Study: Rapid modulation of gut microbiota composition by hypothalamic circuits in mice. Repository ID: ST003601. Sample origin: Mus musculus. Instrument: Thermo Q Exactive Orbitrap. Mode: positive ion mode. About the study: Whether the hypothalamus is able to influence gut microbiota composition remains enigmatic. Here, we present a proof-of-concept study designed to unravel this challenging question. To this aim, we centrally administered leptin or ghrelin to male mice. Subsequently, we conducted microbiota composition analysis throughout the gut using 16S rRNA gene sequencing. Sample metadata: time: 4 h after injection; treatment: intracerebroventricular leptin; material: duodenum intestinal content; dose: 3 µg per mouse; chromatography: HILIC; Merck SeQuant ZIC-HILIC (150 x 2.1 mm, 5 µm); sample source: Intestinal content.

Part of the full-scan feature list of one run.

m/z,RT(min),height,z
349.2302,16.54,1.0e6,-
123.0553,16.54,9.8e5,-
79.9898,16.54,8.9e5,-
141.1134,16.54,6.6e5,-
489.1144,16.54,6.4e5,1
175.1113,16.54,4.7e5,-
83.0578,16.54,4.0e5,-
175.1270,16.54,3.5e5,-
130.0975,16.54,3.2e5,-
70.0653,16.54,2.9e5,-
158.0924,16.54,2.3e5,-
184.1443,16.54,1.7e5,-
114.0334,16.54,1.5e5,-
150.0768,16.54,1.1e5,-
114.0979,16.54,1.0e5,-
213.0747,16.54,7.5e4,-
114.0755,16.54,6.9e4,-
115.0725,16.54,5.9e4,-
297.0251,16.54,5.3e4,-
170.1174,16.54,3.8e4,-
274.1870,16.60,1.1e6,1
375.2346,16.60,3.8e5,-
278.1530,16.60,1.8e5,-
219.0828,16.60,1.2e5,-
191.1390,16.60,9.5e4,-
85.0761,16.60,6.0e4,-
511.0959,16.60,5.7e4,-
282.0783,16.60,5.4e4,-
185.0920,16.60,4.7e4,-
185.1160,16.60,4.4e4,-
170.0923,16.65,1.2e6,1
241.1293,16.65,1.7e5,-
136.0426,16.65,4.5e4,-
112.0393,16.65,3.2e4,-
257.1241,16.70,1.3e6,1
104.0706,16.70,1.3e6,-
146.0812,16.70,8.8e5,-
118.0662,16.70,7.9e5,-
125.0709,16.70,5.7e5,-
246.1810,16.70,4.9e5,-
148.0968,16.70,3.1e5,-
338.1818,16.70,2.2e5,-
260.1715,16.70,1.8e5,-
215.1388,16.70,1.7e5,-
175.1076,16.70,1.6e5,-
229.1545,16.70,1.6e5,-
217.1546,16.70,1.0e5,-
157.0972,16.70,9.1e4,-
199.1316,16.70,8.9e4,-
142.0612,16.70,8.3e4,-
154.0723,16.70,7.2e4,-
345.2130,16.70,7.0e4,-
210.1123,16.70,7.0e4,-
183.0844,16.70,5.8e4,-
154.9901,16.70,4.3e4,-
219.1127,16.70,4.2e4,-
122.0691,16.70,3.8e4,-
424.7401,16.70,3.3e4,-
176.1031,16.70,3.1e4,-
317.2181,16.76,3.1e5,-
249.0955,16.76,1.2e5,-
142.9480,16.76,5.4e4,-
267.1716,16.76,3.4e4,-
176.1071,16.76,3.2e4,-
285.1190,16.81,5.8e4,-
592.3064,16.81,4.9e4,-
242.1497,16.81,3.5e4,-
570.3245,16.86,6.1e5,1
333.2129,16.86,1.2e5,-
186.1237,16.86,6.4e4,-
100.0757,16.92,1.7e6,-
214.6469,16.92,8.2e5,2
343.2085,16.92,2.9e5,-
148.1099,16.92,2.5e5,-
137.1035,16.92,2.1e5,-
187.1804,16.92,1.8e5,-
373.2190,16.92,1.0e5,-
342.1770,16.92,9.2e4,-
288.2278,16.92,8.5e4,-
172.1205,16.92,4.2e4,-
710.8704,16.92,3.7e4,-
155.1269,16.97,1.7e6,-
136.0482,16.97,7.1e5,1
112.0870,16.97,6.0e5,-
232.1653,16.97,4.3e5,-
272.1714,16.97,3.5e5,-
169.0945,16.97,3.5e5,-
129.1022,16.97,3.0e5,-
191.0766,16.97,2.6e5,-
146.1652,16.97,2.3e5,-
242.6417,16.97,2.2e5,-
276.1915,16.97,1.7e5,-
247.0373,16.97,1.4e5,-
386.2394,16.97,1.4e5,-
315.2001,16.97,1.3e5,-
152.0221,16.97,9.4e4,-
154.1236,16.97,8.8e4,-
341.2179,16.97,6.8e4,-
438.2341,16.97,6.8e4,-
171.1127,16.97,6.4e4,-
264.0275,16.97,4.8e4,-
228.1704,16.97,4.6e4,-
237.0086,16.97,4.4e4,-
576.3218,16.97,4.1e4,-
639.5739,16.97,3.4e4,-
84.0808,17.02,5.6e5,1
84.0574,17.02,3.9e5,-
89.0709,17.02,1.6e5,-
375.2344,17.02,1.1e5,-
120.0947,17.02,7.3e4,-
143.1179,17.02,6.6e4,-
137.0709,17.02,6.4e4,-
269.0192,17.02,5.6e4,-
89.0791,17.02,4.9e4,-
172.1080,17.02,4.9e4,-
212.1029,17.02,3.8e4,-
132.1129,17.02,3.6e4,-
95.0636,17.02,3.6e4,-
179.1178,17.02,3.6e4,-
185.1284,17.08,1.6e6,2
72.0809,17.08,6.9e5,-
369.2493,17.08,6.0e5,1
83.0628,17.08,4.0e5,1
83.0811,17.08,1.5e5,-
173.1285,17.08,1.3e5,-
506.3011,17.08,9.8e4,-
323.1691,17.08,6.6e4,-
132.1426,17.08,4.2e4,-
198.0872,17.08,3.1e4,-
246.1810,17.13,1.2e6,1
123.5943,17.13,2.8e5,-
249.0955,17.13,1.2e5,-
361.2190,17.13,1.2e5,-
205.1546,17.18,5.6e5,-
241.1293,17.18,2.4e5,-
475.2406,17.18,1.0e5,-
290.1818,17.18,8.6e4,-
257.1241,17.24,7.7e5,-
329.1927,17.24,1.6e5,-
279.1061,17.24,1.4e5,-
128.0706,17.29,1.3e6,1
141.1134,17.29,6.5e5,-
260.1966,17.29,3.9e5,-
345.2129,17.29,1.5e5,-
114.0340,17.29,1.3e5,-
114.0552,17.29,1.1e5,-
177.0610,17.29,8.3e4,-
217.1545,17.29,6.9e4,-
154.0862,17.29,6.2e4,-
134.0712,17.29,5.8e4,-
166.0800,17.29,5.2e4,-
152.0585,17.29,4.6e4,-
184.1080,17.29,4.6e4,-
597.8531,17.29,4.0e4,-
400.2949,17.29,4.0e4,-
77.0364,17.29,4.0e4,-
158.0811,17.29,3.8e4,-
175.0865,17.29,3.8e4,-
126.1277,17.29,3.7e4,-
116.0672,17.29,3.7e4,-
183.1128,17.29,3.7e4,-
174.1125,17.29,3.6e4,-
219.1338,17.29,3.4e4,-
138.0429,17.29,3.2e4,-
113.1073,17.29,3.1e4,-
256.1752,17.29,3.1e4,-
115.0865,17.34,4.3e5,-
244.1654,17.34,1.4e5,-
233.0218,17.34,4.8e4,-
150.0914,17.34,4.5e4,-
114.0756,17.34,3.5e4,-
338.1818,17.39,3.4e5,-
317.1928,17.39,2.7e5,-
230.2114,17.39,3.5e4,-
144.1383,17.39,3.1e4,-
262.1758,17.45,6.2e4,-
228.1341,17.45,3.8e4,-
132.1074,17.55,7.7e4,-
244.1290,17.55,5.5e4,-
388.2295,17.55,3.5e4,-
95.0635,17.55,3.4e4,-
142.0975,17.55,3.2e4,-
284.1350,17.61,4.4e5,-
243.1085,17.61,4.4e5,1
288.2279,17.61,3.9e5,-
270.1194,17.61,3.8e5,-
310.1758,17.61,1.6e5,-
144.6177,17.61,1.1e5,-
218.1497,17.61,1.1e5,-
306.1169,17.61,9.3e4,-
417.1546,17.61,6.8e4,-
301.1865,17.61,6.5e4,-
260.1714,17.66,9.8e4,-
213.6391,17.72,8.5e4,-
213.0981,17.77,1.4e6,1
289.1867,17.77,2.5e5,-
235.0799,17.77,1.2e5,-
398.1778,17.77,1.0e5,-
292.1013,17.77,7.6e4,-
316.1071,17.77,5.5e4,-
